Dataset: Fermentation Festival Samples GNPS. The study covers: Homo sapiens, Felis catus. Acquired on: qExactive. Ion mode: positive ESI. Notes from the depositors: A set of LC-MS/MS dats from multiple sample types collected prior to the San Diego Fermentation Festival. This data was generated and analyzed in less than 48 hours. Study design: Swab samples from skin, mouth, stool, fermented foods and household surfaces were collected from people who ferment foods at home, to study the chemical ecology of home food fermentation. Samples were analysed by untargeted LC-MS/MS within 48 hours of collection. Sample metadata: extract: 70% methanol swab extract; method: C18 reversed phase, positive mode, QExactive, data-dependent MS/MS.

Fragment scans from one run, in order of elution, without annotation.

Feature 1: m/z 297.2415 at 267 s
M/Z;Height
121.1013;999
135.1167;822
109.1014;793
149.1323;672
107.0858;639
127.1117;552
261.2209;525
279.2311;470
233.2259;457
243.2104;334
123.1168;290
111.0807;289
163.1114;271
137.1323;257
163.1479;210
159.1163;194
133.1010;189
151.1480;178
147.1165;176
125.0962;163
119.0855;163
161.1320;161
167.1431;161
173.1319;152
131.0851;142
145.1006;137
113.0959;122
153.1272;121

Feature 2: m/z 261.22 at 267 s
M/Z;Height
261.2207;999
163.1115;464
243.2103;439
121.1013;198
135.1167;183
147.1167;152
161.1322;145
177.1271;126
107.0857;125
149.1326;116
109.1013;113
175.1480;112
145.1009;108
149.0230;107
159.1165;106
133.1010;105
131.0853;88
173.1323;82
119.0855;80
205.1578;75
191.1424;71
151.1113;66
187.1478;64
163.1479;62
123.1167;57
201.1634;53
105.0701;52
165.1269;52

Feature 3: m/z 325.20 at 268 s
M/Z;Height
193.1218;999
125.0960;683
289.1797;639
261.1842;551
107.0858;482
325.1979;472
151.1115;459
109.1013;452
191.1065;403
307.1899;389
119.0859;382
163.1113;377
179.1064;365
137.0962;351
155.1065;346
133.1007;332
149.0958;324
107.0495;320
135.0804;319
121.1014;313
153.0908;311
135.1168;304
209.1166;302
279.1951;300
123.0805;300
147.1166;290
145.1012;256
151.0753;253

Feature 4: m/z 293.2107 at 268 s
M/Z;Height
293.2099;999
151.1115;995
275.1999;975
163.1114;832
177.1272;645
107.0857;550
133.1010;516
247.2053;486
109.1014;458
229.1947;456
161.0958;428
121.1012;425
107.0494;416
145.1010;406
119.0855;401
149.0960;393
137.0959;374
105.0702;371
135.1166;370
159.1168;369
147.1167;356
131.0855;327
257.1898;316
149.1322;298
173.1322;268
123.0806;264
135.0803;233
223.1322;227

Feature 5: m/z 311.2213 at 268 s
M/Z;Height
275.2000;999
109.1014;775
293.2099;718
133.1011;578
155.1066;545
121.1011;540
127.1117;495
107.0857;472
167.1065;470
137.0960;435
135.1168;383
111.0807;375
163.1116;361
265.2157;351
125.0960;344
159.1166;331
123.0804;316
119.0856;316
257.1896;312
149.1322;311
165.1273;307
123.1169;300
151.1115;299
311.2191;296
209.1165;284
177.1269;281
247.2051;280
149.0959;280

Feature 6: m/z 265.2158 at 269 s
M/Z;Height
265.2158;999
123.1169;973
109.1014;739
121.1012;313
149.1326;302
135.1166;268
137.1323;266
173.1321;246
107.0859;223
131.0854;212
247.2044;198
159.1169;181
195.1377;143
147.1170;142
149.0960;134
133.1009;129
123.0804;124
247.1692;119
177.1269;116
135.0802;114
209.1534;113
119.0854;109
229.1943;105
163.1117;103
187.1483;102
167.1062;96
109.0649;94
181.1223;92

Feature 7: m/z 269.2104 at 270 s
M/Z;Height
121.1012;999
205.1947;553
135.1167;541
107.0858;494
109.1014;426
149.1322;424
159.1166;358
123.1169;291
233.1898;273
215.1792;266
133.1011;245
131.0854;196
177.1274;161
151.1112;157
149.0961;156
111.0809;143
135.0802;129
111.0444;120
119.0856;118
139.0754;116
117.0700;115
127.1116;112
125.0598;108
101.0599;106
251.2000;105
137.1323;101
163.1117;100
109.0649;100

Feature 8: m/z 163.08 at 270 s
M/Z;Height
139.9820;999
105.0337;448
116.9663;267

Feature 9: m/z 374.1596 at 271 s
M/Z;Height
147.0439;999
149.0595;664
191.0699;339
105.0337;87

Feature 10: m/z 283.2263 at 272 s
M/Z;Height
109.1014;999
265.2154;802
121.1013;759
125.0962;682
107.0859;600
123.1168;581
107.0493;550
133.1012;527
139.1114;508
135.1172;487
247.2049;486
149.1325;354
119.0858;340
229.1943;339
135.0803;329
265.1795;325
153.0909;322
145.1011;303
167.1065;288
163.1117;286
173.1327;286
159.1170;276
111.0808;267
283.2256;266
131.0853;253
123.0804;247
181.1220;247
147.1167;243

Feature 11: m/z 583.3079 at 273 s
M/Z;Height
583.3062;999
395.2033;375
409.2184;192
423.1970;134
211.0936;120
227.1272;94
437.2132;71
183.0990;61
197.0781;58
213.1118;44
125.0962;41
189.1118;36
249.1098;30
373.2206;29
169.0829;23
387.2351;16
245.1371;14
171.1008;14
175.0957;12
107.0854;12
123.0417;11

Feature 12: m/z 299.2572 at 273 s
M/Z;Height
107.0494;999
133.1012;694
109.1013;665
125.0961;656
111.1171;633
107.0857;579
123.1170;562
245.2260;532
121.1012;508
135.1166;460
141.1273;433
161.1322;416
119.0857;404
235.1690;401
149.1325;395
147.1166;364
175.1479;346
155.1067;332
111.0806;312
263.2363;277
163.1478;266
137.0959;265
189.1635;249
105.0701;247
151.1116;222
165.1272;222
137.1323;206
189.1118;189

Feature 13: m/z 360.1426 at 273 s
M/Z;Height
149.0596;999
177.0544;315
133.0283;168
105.0337;134
163.0749;39
180.0731;22
179.0700;21

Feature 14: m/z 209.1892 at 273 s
M/Z;Height
135.1167;999
191.1793;952
209.1895;942
121.1014;863
109.1014;828
107.0858;596
149.1320;534
133.1010;497
151.1117;477
191.1429;336
123.0804;313
173.1314;309
131.0855;278
153.0911;271
111.0806;268
149.0595;261
121.0648;257
123.1167;241
145.1010;234
125.0962;215
135.0804;214
191.1063;201
163.1482;188
109.0648;172
139.1113;167
111.1171;159
125.0597;94
119.0858;81

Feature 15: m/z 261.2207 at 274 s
M/Z;Height
261.2207;999
243.2104;499
149.0960;398
121.1013;248
161.1324;222
147.1167;183
133.1012;182
149.0235;158
163.1116;155
135.1168;153
131.0857;113
145.1012;113
177.1269;109
159.1165;109
107.0859;108
187.1475;105
109.1014;102
173.1319;102
191.1430;86
119.0857;85
105.0702;81
175.1484;80
243.1376;73
137.0960;72
123.1169;71
149.1323;60
109.0648;59
201.1635;54

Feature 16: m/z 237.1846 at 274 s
M/Z;Height
123.0805;999
107.0857;436
121.1009;384
135.1165;351
237.1842;322
135.0803;284
177.1640;276
219.1733;257
109.1011;251
159.1168;204
149.0959;202
139.0751;200
121.0646;197
201.1632;184
194.1060;166
161.1322;155
109.0651;143
123.1170;141
219.1369;139
119.0852;133
151.1119;132
137.0957;86
163.1125;85
173.1328;82
177.1276;79
111.0806;79
179.1064;78
105.0700;78

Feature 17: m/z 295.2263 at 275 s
M/Z;Height
277.2155;999
151.1115;610
133.1011;536
137.0959;511
109.1014;511
107.0858;498
119.0856;477
121.1012;464
259.2054;419
135.1166;419
165.1273;407
161.1323;383
147.1166;373
149.1323;351
231.2106;330
125.0962;299
221.1171;282
163.1115;234
105.0702;231
241.1947;215
123.1170;213
111.0806;204
175.1481;200
123.0803;199
249.2214;191
295.2258;184
175.1116;178
179.1426;176

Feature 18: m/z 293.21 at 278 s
M/Z;Height
293.2117;999
275.2006;838
151.1116;799
149.0960;721
107.0858;595
121.1013;515
163.1116;392
109.1014;370
147.1168;370
119.0855;360
133.1013;345
145.1010;336
247.2050;321
131.0855;278
135.1168;277
177.1272;276
105.0701;260
125.0962;247
165.1272;244
107.0493;239
257.1902;222
229.1944;216
159.1166;197
135.0805;191
109.0649;177
137.0959;170
149.1326;169
123.0803;168

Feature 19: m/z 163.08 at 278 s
M/Z;Height
139.9820;999
105.0338;798
116.9663;247

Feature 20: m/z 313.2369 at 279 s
M/Z;Height
277.2158;999
295.2260;604
149.0596;536
147.1167;366
107.0858;266
165.1274;258
121.1012;250
119.0856;245
151.1114;234
109.1013;233
135.1168;225
259.2051;214
137.0960;209
133.1010;193
107.0493;182
268.2628;173
161.1322;165
123.1168;149
111.0808;136
125.0960;128
113.0963;123
241.1948;114
105.0703;114
231.2112;112
123.0805;112
105.0339;102
149.1322;100
163.1112;96

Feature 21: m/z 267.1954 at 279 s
M/Z;Height
125.0962;999
107.0858;431
107.0495;205
249.1853;134
109.1014;110
105.0703;100
141.0909;98
267.1976;96
137.0959;93
133.1010;92
221.1900;82
151.1117;81
119.0855;80
123.0805;79
147.1167;74
161.1322;65
109.0650;62
121.1012;61
151.0759;59
209.1171;56
111.0806;53
249.1478;52
165.1272;51
153.0909;50
181.1217;48
211.0579;46
203.1784;46
123.1170;46

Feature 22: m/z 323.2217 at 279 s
M/Z;Height
207.1376;999
323.2193;868
277.2155;677
305.2102;598
125.0966;564
153.1272;533
189.0904;528
153.0912;497
107.0855;484
176.0832;478
151.0750;425
137.0959;424
119.0854;408
109.1016;406
133.1010;386
259.2061;347
121.1012;342
221.1164;335
287.2005;323
133.0647;317
151.1115;316
147.1171;310
105.0701;308
135.0806;297
161.1325;288
135.1165;287
123.0806;280
179.1062;274

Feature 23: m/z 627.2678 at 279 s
M/Z;Height
227.1273;999
439.1638;660
213.1117;532
457.1734;314
453.1792;261
245.0688;213
301.0949;176
263.0802;154
189.1113;149
125.0959;142
175.0965;112
383.1373;104
471.1884;88
261.0421;74
401.1511;63
439.2256;45
231.0533;43
171.1013;38
191.1064;34
139.0752;34
153.0909;34
383.2060;34
415.1655;34
107.0859;33
283.0875;30
119.0859;30
211.0939;29
135.0802;28

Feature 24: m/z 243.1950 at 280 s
M/Z;Height
109.1014;999
123.1169;564
189.1637;493
179.1788;284
107.0858;242
133.1011;231
243.1932;198
119.0855;179
147.1166;178
121.1011;172
111.0805;161
135.1164;88
149.1324;87
123.0807;83
197.1897;80
207.1742;72
125.0957;68
173.1321;68
161.1323;49
109.0649;49
111.1174;48
157.1014;47
187.1464;47
145.1010;42
127.1117;41
105.0701;39
137.0966;37

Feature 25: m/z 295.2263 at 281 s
M/Z;Height
277.2156;999
295.2260;501
151.1116;331
107.0858;287
133.1012;267
121.1012;261
109.1014;259
135.1166;244
119.0856;224
259.2051;210
161.1322;201
165.1271;200
147.1167;199
137.0959;172
149.1322;168
125.0960;166
179.1427;166
105.0701;162
123.1168;128
241.1944;127
249.2214;118
145.1009;111
139.1114;104
163.1115;101
171.1161;98
149.0959;98
231.2102;96
131.0854;92

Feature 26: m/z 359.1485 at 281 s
M/Z;Height
179.0701;999
121.0285;810
163.0751;797
105.0338;586
107.0496;27

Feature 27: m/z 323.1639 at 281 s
M/Z;Height
176.0830;999
151.0752;568
133.0647;493
107.0494;356
177.0908;336
323.1609;252
185.0959;179
161.0596;169
147.0803;159
189.0908;156
281.1165;149
243.1012;113
203.1067;95
175.0752;95
105.0701;94
230.1297;93
269.1168;87
157.0648;75
157.1009;74
229.1223;73
125.0962;70
153.0907;64
136.0518;62
227.1063;57
201.0906;56
107.0857;54
171.0807;52
277.2153;52

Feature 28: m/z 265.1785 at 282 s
M/Z;Height
265.1788;999
209.1170;143
219.1738;124
191.1068;108
121.1010;95
107.0859;95
105.0701;90
247.1690;89
109.1013;82
135.0802;68
135.1168;67
119.0857;66
123.0804;63
131.0855;61
163.1120;58
149.0962;58
149.1323;56
205.1953;54
147.1167;34
135.0440;32
177.0903;32
123.1171;31
133.1012;30
165.0911;28
113.0962;27
151.1117;26
145.1012;25
159.1174;24

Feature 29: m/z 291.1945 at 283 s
M/Z;Height
291.1937;999
207.1377;419
273.1849;304
137.0961;264
163.1115;241
245.1897;234
109.1015;218
165.0908;207
187.1113;163
149.0961;163
119.0856;146
145.1011;146
121.1013;146
107.0857;145
171.1162;141
179.1066;135
189.1270;132
193.1223;130
127.1117;126
107.0494;122
191.1065;107
173.0968;98
109.0651;94
255.1746;93
147.1165;92
177.1269;90
147.0798;90
135.0801;90

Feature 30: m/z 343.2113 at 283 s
M/Z;Height
109.1014;999
137.0959;683
155.1064;583
125.0961;540
189.1120;454
163.1114;361
227.1280;288
107.0857;280
119.0857;260
121.1013;254
135.1168;253
163.0756;235
133.1014;224
105.0338;217
149.0597;187
145.1009;186
171.1011;156
151.1118;150
181.1222;127
135.0806;105
111.0807;104
139.1114;101
109.0651;58
147.1166;56
113.0965;56
131.0852;52
240.2322;52
307.2266;51

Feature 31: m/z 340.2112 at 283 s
M/Z;Height
287.1636;999
259.1688;897
221.1170;699
305.1740;250
277.1797;132
153.0907;122
219.1374;107
195.1017;88
207.1017;70
179.1064;62
179.0699;61
120.9954;60
109.1012;31
193.1219;30
269.1533;27
323.1848;27
241.1586;25
171.1006;25
125.0957;23
107.0856;23
203.1056;23
111.0807;22
281.1184;21
139.0752;21

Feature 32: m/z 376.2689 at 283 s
M/Z;Height
179.0700;999
163.0751;801
277.2159;397
121.0285;391
105.0338;321
295.2268;175
305.2109;109
335.2188;103
323.2205;84
167.1429;70
287.2003;66
207.1378;53
213.1484;52
259.2048;50
109.1013;49
125.0962;47
249.2213;46
121.1012;44
135.1166;44
139.1114;25
341.2305;23
151.0753;22

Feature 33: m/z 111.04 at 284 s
M/Z;Height
100.1330;999

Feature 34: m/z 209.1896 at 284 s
M/Z;Height
191.1794;999
209.1892;829
121.1013;733
135.1168;717
107.0857;574
109.1014;543
149.1326;529
151.1117;457
123.0806;438
133.1010;348
109.0651;264
123.1170;252
153.0911;243
111.0806;218
191.1426;207
149.0959;205
173.1328;193
125.0963;180
163.1480;169
111.1169;166
145.1011;162
131.0853;162
119.0857;156
163.1115;139
149.0596;127
135.0803;126
139.1113;81
121.0647;81

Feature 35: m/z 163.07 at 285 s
M/Z;Height
105.0338;999
139.9820;626
116.9663;142

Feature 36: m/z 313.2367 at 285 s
M/Z;Height
295.2261;999
277.2159;872
165.1272;269
125.0962;256
133.1011;251
109.1015;244
151.1116;214
179.1427;168
127.1119;149
107.0859;146
121.1013;145
147.1166;138
119.0856;133
268.2628;125
259.2053;121
135.1167;114
113.0964;102
123.1169;92
231.2100;91
189.1119;91
149.0962;82
105.0702;79
161.1323;76
137.0960;69
111.0808;65
241.1952;64
149.1321;64
155.1063;63

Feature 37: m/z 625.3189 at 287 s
M/Z;Height
625.3184;999
437.2140;763
211.0939;409
227.1275;187
189.1119;58
125.0962;42
415.2315;33
249.1094;26
381.1796;19

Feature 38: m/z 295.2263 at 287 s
M/Z;Height
179.1428;999
295.2263;878
277.2157;758
133.1013;415
147.1168;371
109.1016;369
107.0858;338
151.1118;297
165.1272;295
119.0856;286
121.1014;274
127.1117;264
105.0701;258
125.0961;231
111.0806;219
135.1167;209
231.2102;188
161.1328;176
149.1325;168
259.2055;165
123.1168;140
195.1373;114
137.0959;113
131.0853;110
249.2215;109
175.1477;103
139.1115;98
241.1943;90

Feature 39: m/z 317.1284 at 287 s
M/Z;Height
149.0596;999
150.0630;934
151.0651;679
105.0338;279
106.0371;163
107.0398;52

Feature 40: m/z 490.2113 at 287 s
M/Z;Height
149.0596;999
105.0338;783
475.1058;764
334.0956;753
371.0797;264
267.0538;135
197.0120;82
476.1081;70
273.0773;58
345.0642;51
389.0916;42
285.0647;40
327.0521;34
215.0225;33
150.0629;33
195.0487;33
372.0837;27
353.0703;25
351.1827;23
179.0014;23
369.1950;21

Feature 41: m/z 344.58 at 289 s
M/Z;Height
105.0338;999
149.0596;517
269.0115;219
266.9945;199
106.0371;127
150.0630;87
308.2939;70
216.9799;59
287.0217;57
228.9799;49
270.0134;47
245.0129;30
155.9880;29
267.9951;28

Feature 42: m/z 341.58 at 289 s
M/Z;Height
105.0338;999
149.0596;779
283.0257;249
238.9997;166
265.0155;147
212.9842;74
150.9840;68
220.9894;55
281.0305;28
182.9737;26
194.9737;23
263.0197;21

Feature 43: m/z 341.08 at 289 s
M/Z;Height
105.0338;999
149.0596;804
281.0305;247
237.0045;161
263.0200;160
210.9890;86
148.9888;77
218.9938;67
282.0305;29
180.9782;28
192.9781;27
150.0631;25
264.0194;24
106.0370;24
211.9877;23

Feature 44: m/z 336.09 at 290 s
M/Z;Height
105.0338;999
149.0596;856
201.0047;196
150.0629;180
106.0371;144
271.0464;106
151.0650;78
219.0155;63
197.0120;54
182.9939;46
152.0675;35
289.0569;35
294.2426;35
198.0156;28
331.0456;27
107.0397;27
215.0219;21
267.0528;21

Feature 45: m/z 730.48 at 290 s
M/Z;Height
416.0641;999
434.0757;380
227.1279;202
149.0597;102
197.0114;72
125.0963;68
189.1108;66
171.1016;53
532.9857;53
105.0335;52
204.8710;51
453.2537;50
337.0108;49

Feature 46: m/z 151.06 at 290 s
M/Z;Height
107.0395;999
105.0338;709
106.0371;538

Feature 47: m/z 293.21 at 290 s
M/Z;Height
151.1116;999
293.2107;987
137.0959;477
275.1997;388
149.0960;338
119.0857;295
121.1013;244
163.1111;236
123.0804;234
133.1011;226
107.0859;221
155.1062;216
109.1014;215
177.1278;206
109.0651;195
247.2058;184
223.1322;182
137.0596;174
159.1164;167
105.0700;166
135.0804;165
145.1010;152
125.0961;147
257.1894;144
135.1169;143
179.1423;135
165.1273;129
131.0853;120

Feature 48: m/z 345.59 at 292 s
M/Z;Height
105.0338;999
149.0596;579
247.0077;211
291.0341;134
273.0238;128
220.9921;89
246.0118;60
245.0121;50
290.0388;37
272.0279;34
106.0371;30
289.0417;23
219.9970;22
150.0635;21

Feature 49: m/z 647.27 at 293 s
M/Z;Height
149.0596;999
150.0630;310
105.0339;108
333.2038;91
227.1269;67
337.1026;60
189.1118;45
125.0961;44
334.0949;31

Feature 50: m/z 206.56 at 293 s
M/Z;Height
105.0338;999
197.0119;474
179.0013;208
106.0372;27

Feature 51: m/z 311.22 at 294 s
M/Z;Height
293.2106;999
275.2002;530
137.0961;438
109.1013;407
111.0806;406
155.1065;391
121.1013;347
151.1116;311
107.0858;291
125.0962;260
133.1012;254
119.0858;250
107.0493;243
177.1274;215
247.2055;189
105.0700;181
147.1169;180
149.0961;178
131.0851;177
147.0442;176
163.1114;172
145.1012;167
123.0804;166
159.1172;163
223.1327;162
165.1271;141
109.0650;141
123.1169;139
